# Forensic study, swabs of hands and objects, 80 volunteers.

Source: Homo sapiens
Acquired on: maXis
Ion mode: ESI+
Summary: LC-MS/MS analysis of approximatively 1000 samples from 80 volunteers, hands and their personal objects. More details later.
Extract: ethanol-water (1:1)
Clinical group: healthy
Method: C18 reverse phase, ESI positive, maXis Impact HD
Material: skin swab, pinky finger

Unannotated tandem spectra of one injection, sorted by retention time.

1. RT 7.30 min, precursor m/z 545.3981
112.1218	15
121.1017	16
178.1117	19
186.1235	24
215.1355	15
233.1789	16
249.1408	15
293.1769	28
303.1874	15
313.2698	16
393.2941	18
415.3283	26
483.3357	15
503.3033	15
527.4051	15
539.3163	18
543.3712	30
545.4028	100

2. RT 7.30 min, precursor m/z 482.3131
93.0743	14
104.0427	13
121.1061	16
131.0503	15
133.0904	13
177.1130	18
187.1537	17
195.1261	22
235.1571	16
329.2127	15
405.3640	18
410.4609	14
419.3610	16
473.5018	15
479.3391	17
479.4008	17
480.3496	38
482.3188	100

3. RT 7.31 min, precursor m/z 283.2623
95.0446	94
95.0854	81
109.1009	90
122.1255	100
133.0904	73
135.1127	75
173.0021	84
195.2150	70
203.0212	84
214.1860	70
219.2133	59
237.2215	65
241.2162	62
249.1471	70
265.2553	62
266.2558	71
281.7062	67
283.2657	87

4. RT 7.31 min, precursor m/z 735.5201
95.0524	11
133.1018	9
178.1303	10
221.0774	9
292.1714	10
313.1889	10
339.7228	10
381.2843	10
435.2258	9
605.4729	10
616.4744	9
628.8505	9
648.8423	9
704.4625	9
724.9734	9
732.4623	10
733.4434	22
735.5266	100

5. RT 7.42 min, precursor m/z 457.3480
81.0677	10
143.1126	9
163.1554	9
189.1640	11
201.1275	10
216.1627	10
237.1391	10
247.2457	9
251.1652	9
280.1464	10
309.3305	9
326.2971	9
356.2113	9
361.3208	14
383.2697	11
455.3339	17
455.3834	11
457.3490	100

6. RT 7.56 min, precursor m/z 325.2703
93.0723	11
98.9849	11
130.9978	7
137.1291	5
143.1413	6
158.0242	6
163.1504	6
165.1242	6
166.0809	7
190.0226	5
219.2102	7
267.2620	7
288.1011	6
289.1041	7
291.2578	4
295.1518	6
309.2118	5
325.2687	100

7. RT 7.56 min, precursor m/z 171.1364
114.9451	23
171.1380	100

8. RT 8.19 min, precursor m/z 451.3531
95.0821	36
111.1010	24
115.9725	22
123.1103	24
137.1267	38
145.1028	33
161.1405	26
173.1333	22
175.1521	23
187.1461	39
201.1615	100
229.2017	24
249.1780	22
253.0780	23
253.2045	24
391.3434	27
422.0921	26
451.3509	91

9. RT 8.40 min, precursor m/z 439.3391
83.0842	9
119.0910	10
121.1061	10
135.1161	11
149.1373	13
153.0537	11
159.1134	10
175.1475	10
177.1644	10
203.1832	9
226.2503	10
255.2334	15
257.2222	10
388.3542	10
396.3553	9
397.3413	10
437.2256	12
439.3385	100

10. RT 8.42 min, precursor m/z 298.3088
109.0945	19
134.1012	14
154.0759	15
168.9781	14
181.1301	20
184.8863	17
194.8733	22
207.0143	20
233.8813	14
239.2256	16
253.8789	15
257.0753	18
257.2506	14
261.1616	16
281.1723	16
281.2456	15
291.9537	14
298.3070	100

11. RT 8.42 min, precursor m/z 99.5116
97.0120	100
98.0092	91
99.5086	97

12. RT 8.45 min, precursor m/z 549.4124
97.1059	36
133.0867	97
134.1032	39
144.0806	38
193.0120	93
232.1310	58
254.1360	58
298.3462	44
298.3737	38
327.2021	39
347.1559	36
380.2741	54
417.2273	36
527.9932	43
541.3940	45
543.3770	100
543.8839	52
546.8751	50

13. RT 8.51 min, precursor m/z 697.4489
95.0852	33
97.0668	28
101.0592	32
105.0669	38
117.0926	30
139.0773	36
269.1371	31
335.2996	28
413.2640	27
414.2992	35
636.3692	28
677.1192	33
694.4561	34
694.7894	34
695.0396	28
695.4731	32
695.9217	42
697.4569	100

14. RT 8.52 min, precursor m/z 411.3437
86.0952	18
95.0871	16
111.1136	35
143.0936	17
145.1004	16
151.1486	28
152.9773	19
157.1059	16
160.7975	18
191.0185	16
277.1069	17
316.9852	16
341.2996	16
374.3440	18
377.2728	15
393.3683	18
409.3032	15
411.3444	100

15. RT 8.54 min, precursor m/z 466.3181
89.0602	45
99.1121	45
106.0347	58
149.0586	65
152.1127	38
155.0318	41
173.0981	49
173.1217	41
184.8809	39
210.1083	52
226.1627	45
274.1920	40
329.1859	52
353.7685	62
377.3182	45
455.3457	40
464.3636	100
466.3212	62

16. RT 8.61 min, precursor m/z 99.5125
97.0065	100

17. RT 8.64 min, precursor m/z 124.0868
107.0590	7
124.0875	100

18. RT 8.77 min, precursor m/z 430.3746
95.0831	45
107.0876	49
121.0980	51
123.1179	54
159.1174	48
169.1019	48
173.1288	50
199.1391	66
232.1755	51
253.1947	47
313.2705	46
367.2392	51
411.3627	52
412.3712	76
414.3797	60
428.3443	52
428.3744	59
430.3691	100

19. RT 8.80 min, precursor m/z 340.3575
85.0983	7
90.9784	6
111.1156	6
123.0386	6
125.1312	5
137.0615	6
143.1007	5
155.1014	8
184.8894	6
213.1888	6
246.0280	6
254.2462	6
279.2785	5
285.2903	6
288.1548	5
322.1948	6
338.1050	10
340.3531	100

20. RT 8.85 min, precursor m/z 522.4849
101.0592	37
165.1037	37
169.0012	31
197.1330	31
233.1612	32
239.1210	33
266.2527	65
280.2628	41
298.2796	51
381.3419	42
451.3339	31
479.3369	36
504.4737	39
516.3308	44
519.4225	68
520.3987	41
520.5947	57
522.4892	100

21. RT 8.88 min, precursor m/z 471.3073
85.1021	16
107.0878	15
116.0518	14
126.1362	18
185.0356	18
186.1432	13
207.1019	35
208.1027	14
209.1277	17
252.2630	14
269.9043	17
331.1703	14
411.3109	17
468.3937	19
469.2632	15
469.3257	24
469.3877	34
471.3115	100

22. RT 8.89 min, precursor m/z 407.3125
149.0251	9
172.1219	9
187.1617	8
204.0874	8
239.1581	6
270.1362	7
272.2379	8
289.0501	9
294.8105	9
314.2027	10
326.7321	9
350.1224	6
360.2677	7
370.9023	9
389.3260	7
405.2307	8
405.3280	10
407.3130	100

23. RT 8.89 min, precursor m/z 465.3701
80.9527	11
111.1158	12
128.1491	16
137.0966	10
149.0169	20
149.0591	11
150.0610	12
166.0887	13
177.1658	12
233.2130	11
283.2605	11
325.1780	12
339.3050	14
381.1404	11
396.3273	14
403.3510	10
425.3211	11
465.3684	100

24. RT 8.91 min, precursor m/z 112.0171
88.0036	61
88.9966	51
97.0061	77
98.0052	100
100.0089	88

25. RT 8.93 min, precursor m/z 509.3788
80.9437	30
117.1163	31
135.1137	27
141.0890	28
143.9510	26
146.1164	28
166.1603	28
202.8454	28
233.1795	28
240.0935	27
257.2301	30
257.2665	40
277.1927	27
411.4316	29
447.3517	51
489.8069	27
507.3753	63
509.3749	100

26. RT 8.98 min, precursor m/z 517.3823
99.0826	8
138.0056	9
159.1104	8
176.0560	8
233.1122	71
234.1116	11
235.1070	9
235.1329	14
252.1553	8
253.8691	9
263.2569	10
314.2798	8
337.1782	14
349.2001	9
475.0160	9
515.3542	24
515.3785	22
517.3822	100

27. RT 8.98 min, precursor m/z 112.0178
87.9998	93
98.0071	100
100.0107	73
110.0182	85

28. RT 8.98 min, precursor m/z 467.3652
83.0515	56
169.1149	53
171.9496	50
172.1348	53
177.0835	50
206.0913	51
215.1467	59
262.3030	52
282.2697	55
283.0551	50
339.0116	56
429.3956	83
435.7476	55
447.4314	56
465.1772	69
465.2527	86
465.2696	65
465.3713	100

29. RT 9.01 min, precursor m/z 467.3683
85.1021	27
125.0913	25
147.1093	28
171.1089	26
223.1629	31
270.3093	27
280.1299	27
302.2947	28
327.2819	26
391.3092	37
393.3370	28
395.1724	26
426.2890	28
429.3717	46
447.3856	27
465.2673	29
465.3730	53
467.3708	100

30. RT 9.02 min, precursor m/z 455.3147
91.0488	18
97.1002	16
109.1175	28
153.0931	18
179.1453	18
217.0994	18
239.0876	22
255.2430	19
270.9833	22
271.1339	17
315.1627	21
413.3497	17
417.1088	16
437.4475	16
446.7557	17
453.3394	17
453.5122	16
455.3155	100

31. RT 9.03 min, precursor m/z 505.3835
133.0904	29
148.0368	20
184.8925	22
225.1424	25
251.1625	26
306.1994	22
307.2046	25
335.2347	19
350.7963	19
373.7411	21
420.2816	19
438.3626	22
448.3833	22
502.8605	22
503.2038	23
503.3430	19
503.3994	21
505.3841	100

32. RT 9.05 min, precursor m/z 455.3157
123.0742	13
137.1037	20
172.1143	14
177.1077	17
199.8951	16
214.2560	20
253.8698	14
278.2172	20
315.1516	19
399.1942	13
413.2708	18
413.3094	13
420.9870	17
435.3629	17
452.7253	23
453.2753	23
453.3505	71
455.3193	100

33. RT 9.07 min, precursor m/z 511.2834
90.0615	15
124.0798	12
140.1112	10
142.9399	100
142.9657	11
227.1546	12
283.1833	10
358.6893	10
482.9883	10
485.8015	12
489.8153	11
490.4789	16
491.4612	10
508.5992	11
509.3264	11
509.3719	13
509.5824	16
511.2806	39

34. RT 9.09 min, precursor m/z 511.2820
79.0275	11
105.0612	10
129.8721	13
142.9380	100
160.9597	12
199.0642	12
233.0360	10
257.2226	10
341.8297	11
381.3353	10
408.7918	12
453.1446	10
462.3054	10
489.8105	10
508.3053	14
508.4007	15
508.4308	10
508.8249	10

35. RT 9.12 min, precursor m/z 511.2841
99.1205	11
105.0632	14
135.1163	13
142.9388	100
160.9549	14
175.1478	11
183.1077	13
189.0953	13
224.1684	13
236.2391	21
254.2439	12
263.2353	12
402.9768	14
489.8073	24
491.4689	13
508.5627	13
509.5783	13
511.2826	19

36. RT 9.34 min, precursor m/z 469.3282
157.0834	42
171.1400	51
172.1230	63
179.1104	42
183.1286	47
191.0734	47
216.9174	63
241.2127	43
311.9407	64
352.7792	48
354.1583	55
356.0350	42
403.0712	53
435.3205	49
464.9021	48
465.3994	63
466.2961	68
469.3215	100

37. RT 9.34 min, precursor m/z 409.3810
95.0883	22
96.0939	13
98.9798	16
119.0819	20
123.1357	11
131.0653	12
133.0993	15
135.1146	11
137.1349	16
145.0981	11
175.1638	11
179.1806	11
187.1452	13
217.1950	33
229.1925	20
259.2395	15
327.3035	17
409.3777	100

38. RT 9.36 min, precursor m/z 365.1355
98.9837	24
121.0994	19
125.1313	18
132.1767	31
158.9827	16
177.0916	23
201.0177	21
208.8632	18
219.0159	18
226.9617	23
227.1839	16
234.9191	24
264.8593	16
266.1484	17
308.1465	16
309.1978	24
318.8816	17
365.1334	100

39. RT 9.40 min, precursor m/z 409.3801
91.0564	24
93.0666	26
116.0518	32
119.0843	29
121.1017	26
137.1315	29
147.1142	25
149.1353	33
158.1143	28
161.1281	29
172.1325	27
189.1650	26
203.1861	27
229.1973	31
246.2250	53
263.1832	29
407.2306	27
409.3761	100

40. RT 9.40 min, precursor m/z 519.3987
81.0279	11
137.1013	12
200.9513	10
203.1770	10
226.9505	10
263.1596	100
264.1544	10
279.0299	13
299.1992	10
345.1929	12
458.2871	10
465.1771	11
474.3586	9
477.9980	10
505.4491	9
511.4016	13
517.3167	10
519.4032	86

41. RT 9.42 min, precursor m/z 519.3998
97.0686	17
110.0995	16
123.1135	15
155.1409	16
161.0166	16
164.0680	15
166.7936	15
175.1286	16
243.9432	16
248.1464	15
250.2489	27
263.1598	100
264.1594	18
277.0238	18
289.2625	15
315.9557	16
502.2083	17
519.4056	95

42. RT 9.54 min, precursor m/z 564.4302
113.1344	12
117.0927	16
215.0391	13
233.1704	13
236.1547	12
248.2252	18
264.2547	13
266.1453	13
277.7196	13
371.9634	14
482.2520	14
505.3057	13
541.1407	14
542.7790	14
553.4365	13
561.3964	16
562.4804	21
564.4335	100

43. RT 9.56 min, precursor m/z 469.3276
203.0550	6
226.2142	7
252.8758	6
253.1225	6
279.2809	7
287.1875	7
358.1878	7
366.4403	7
388.0405	6
425.4809	10
435.1964	9
466.5562	7
467.2087	7
467.3058	7
467.3908	15
467.4344	10
467.5363	7
469.3271	100

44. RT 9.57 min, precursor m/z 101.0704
100.0944	28
101.0717	100
101.4414	14
101.5114	32

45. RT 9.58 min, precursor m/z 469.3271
82.9445	15
116.0515	26
128.1397	13
129.9893	13
187.0035	14
216.9188	15
216.9463	15
226.2136	12
274.8806	13
287.1834	12
320.8719	13
360.9726	13
422.3651	14
449.7212	14
450.3453	12
466.5370	16
467.4073	100
469.3296	50

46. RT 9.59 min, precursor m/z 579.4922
109.1067	12
125.0021	15
129.0527	11
134.0894	11
247.1671	12
269.8708	12
308.9315	11
312.3195	11
340.2678	14
343.2629	11
430.0352	12
449.2408	11
459.4268	12
508.3970	13
576.8787	12
577.3937	11
577.4776	31
579.4943	100

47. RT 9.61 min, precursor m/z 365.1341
90.9839	25
125.0687	26
138.0988	25
158.9685	32
179.0860	32
189.1325	16
227.0964	29
228.9575	24
233.2153	12
266.0245	19
301.1199	26
331.1945	32
336.9352	16
343.9518	16
346.2191	21
346.3634	14
363.2073	33
365.1336	100

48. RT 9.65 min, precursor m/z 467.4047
85.1019	14
158.9648	13
208.1652	9
212.1565	10
223.0941	10
233.0242	10
251.1301	13
287.1638	11
294.9326	12
319.2040	15
319.2715	10
343.2150	16
352.7823	10
355.7944	9
452.8673	14
464.3828	9
465.1713	9
467.4070	100

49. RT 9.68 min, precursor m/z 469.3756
116.0485	23
125.0332	17
135.0233	20
147.0101	23
154.0953	20
179.9678	20
268.9638	26
286.0258	21
298.8099	22
301.0373	22
320.9503	19
385.1784	18
422.3406	20
466.3911	17
466.5440	17
467.4003	41
467.5360	35
469.3737	100

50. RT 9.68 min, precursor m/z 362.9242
90.9747	63
145.0954	39
158.9623	43
183.9335	30
185.0757	40
188.9577	32
195.0977	39
212.2029	35
226.9504	100
256.2435	29
289.1102	36
293.1635	41
295.0899	36
302.1282	59
325.2023	48
327.2237	34
346.1491	36
361.1351	30

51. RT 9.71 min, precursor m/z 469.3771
116.0452	23
158.9651	15
173.1508	20
175.0025	18
206.1456	22
217.9492	18
247.0363	16
287.1755	15
288.1954	21
333.2170	23
365.3448	16
399.1655	18
431.3272	16
466.5334	21
467.3759	22
467.4257	27
467.5310	16
469.3782	100

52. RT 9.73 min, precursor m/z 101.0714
77.6620	100

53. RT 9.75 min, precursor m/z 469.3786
166.9837	91
172.1217	47
183.2173	41
193.9169	61
216.9114	42
218.9186	44
267.0960	100
287.1786	59
329.2769	98
339.1617	26
466.9658	28
467.2450	31
467.3825	56
467.4126	36
467.4685	14
467.5330	49

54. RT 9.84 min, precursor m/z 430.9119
80.9490	10
90.9774	26
124.9978	11
153.1321	9
158.9637	35
215.0097	9
226.9520	100
234.8975	8
296.8616	11
311.3089	18
365.1368	10
399.2249	11
428.3228	8
429.1993	13
429.2364	13
429.2652	11
429.3065	19
429.3476	11

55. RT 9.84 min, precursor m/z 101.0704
100.0764	18
101.0713	100
101.1711	3

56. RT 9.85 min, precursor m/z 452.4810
80.9544	23
96.0393	17
176.0348	17
188.0818	15
191.0376	10
216.9261	14
228.2276	43
239.1454	13
249.9190	11
311.2458	13
317.9124	16
370.1403	19
385.1906	13
385.2413	19
407.3527	13
429.2652	18
450.4429	25
452.4775	100

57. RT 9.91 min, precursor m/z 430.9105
90.9750	26
158.9632	41
165.0984	13
196.7926	12
204.9457	13
223.1270	14
226.9514	100
227.9503	23
228.9519	11
240.2595	12
294.8750	19
294.9359	12
311.3089	14
320.8723	13
362.9207	18
365.1852	12
429.2158	11
429.3239	24

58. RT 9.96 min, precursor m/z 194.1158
124.9776	31
125.9841	41
133.0807	32
148.9761	38
152.9478	39
152.9696	29
153.9423	38
154.9660	100
170.9557	52
172.0406	54
172.9701	42
176.9748	37
180.0290	37
181.0921	46
181.9814	44
190.9873	32
191.9947	35
194.1163	66

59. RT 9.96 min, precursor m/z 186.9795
116.9505	14
117.9828	17
118.9686	56
119.9743	100
120.9919	15
125.9796	15
128.9628	22
129.9678	26
140.9990	17
141.9803	23
143.9554	21
144.9685	14
145.9543	23
162.9725	20
162.9977	17
163.9623	57
181.9702	43
186.9775	16

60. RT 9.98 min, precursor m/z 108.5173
78.0599	15
86.0065	31
87.0028	74
89.0171	41
90.9442	12
96.0087	100
98.0138	63
99.8974	13
100.0703	28
104.0383	30

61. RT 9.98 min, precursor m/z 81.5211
78.9388	9
79.0174	100
80.0109	4

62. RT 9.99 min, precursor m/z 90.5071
74.9650	2
79.0184	33
87.0042	21
88.0232	100
89.0021	9

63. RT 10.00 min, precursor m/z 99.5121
77.9991	52
79.0159	47
87.0060	71
87.9887	21
88.0065	21
88.0223	93
90.0102	35
90.9458	22
96.0092	55
97.0108	48
97.0301	100
97.9304	20
98.0093	19

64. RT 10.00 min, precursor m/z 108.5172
86.0067	22
87.0035	100
87.1107	9
88.0222	23
89.0097	24
93.0013	9
93.9546	20
95.0290	15
95.8913	23
96.0097	98
98.0112	46
98.1331	9
98.9481	11
98.9837	7
99.0138	28
100.0923	12
100.9653	9
106.0329	28

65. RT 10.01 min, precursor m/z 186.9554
87.9532	34
105.9367	36
109.9641	34
113.9583	34
118.9408	52
119.9753	68
125.1045	35
127.9689	33
128.9519	78
145.9518	50
151.8189	34
153.9513	34
161.9667	42
162.9654	50
163.9413	100
163.9653	96
179.9787	36
181.9511	89

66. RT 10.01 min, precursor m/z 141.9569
82.0257	45
84.9535	41
85.9421	31
97.9705	100
99.0648	39
100.9333	32
101.9524	29
102.0147	34
102.9605	26
109.9620	33
113.9642	75
115.9639	31
118.1468	36
118.9650	40
118.9910	31
131.9746	41
133.9722	31
138.9953	40

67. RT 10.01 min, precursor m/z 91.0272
79.0190	43
79.0784	3
82.8776	2
87.9812	9
88.0031	11
88.0239	100
89.0078	10

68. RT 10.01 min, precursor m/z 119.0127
74.9754	58
76.9243	40
94.9456	49
96.9434	45
97.9894	43
100.0227	50
106.0206	61
107.8914	22
108.0195	48
108.0360	46
108.9641	43
109.9620	47
112.9785	59
113.9646	62
113.9795	62
114.9813	38
116.9786	43
119.0136	100
